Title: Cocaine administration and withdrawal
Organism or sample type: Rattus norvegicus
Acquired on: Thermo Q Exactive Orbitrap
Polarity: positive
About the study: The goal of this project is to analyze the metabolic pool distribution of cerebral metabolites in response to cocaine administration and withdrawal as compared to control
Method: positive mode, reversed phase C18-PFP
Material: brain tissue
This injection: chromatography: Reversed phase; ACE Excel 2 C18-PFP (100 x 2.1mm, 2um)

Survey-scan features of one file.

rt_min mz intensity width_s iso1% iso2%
1.03 882.1 4.2e4 5 38 24
1.03 838.2 3.2e4 2 - -
1.03 831.9 2.7e4 4 - -
1.03 148.1 1.0e5 3 - -
1.03 217.2 8.9e4 3 - -
1.03 104.2 5.7e4 3 - -
1.04 113.1 1.1e5 2 - -
1.05 245.1 6.5e4 2 - -
1.06 845.4 9.9e4 4 - -
1.06 810.8 7.6e4 4 38 13
1.06 856.4 4.5e4 4 43 -
1.06 641.7 3.7e4 2 21 -
1.06 855.6 3.4e4 2 - -
1.06 227.5 3.3e4 2 - -
1.07 117.2 3.4e4 6 - -
1.08 168.2 1.2e5 3 - -
1.08 182.0 3.5e4 7 - -
1.09 204.2 9.0e4 2 - -
1.09 252.2 7.1e4 2 21 10
1.09 192.2 5.2e4 2 - -
1.09 324.1 4.6e4 4 24 -
1.09 246.2 3.2e4 2 - -
1.09 203.2 8.6e4 2 - -
1.09 261.8 6.4e4 3 28 -
1.09 167.1 5.4e4 7 - -
1.09 230.0 3.6e4 2 - -
1.11 186.1 9.4e4 8 - -
1.11 371.1 4.5e4 2 - -
1.11 219.1 3.0e4 2 - -
1.11 831.9 2.8e4 4 - -
1.11 314.9 2.6e4 2 - -
1.11 840.2 1.0e5 3 41 12
1.11 503.7 8.5e4 2 - -
1.11 261.0 6.0e4 2 - -
1.11 838.3 3.4e4 2 - -
1.11 520.6 3.4e4 1 - -
1.11 848.8 2.9e4 2 76 -
1.11 521.5 2.9e4 2 34 -
1.12 840.6 9.4e4 2 44 12
1.12 327.5 6.7e4 3 - -
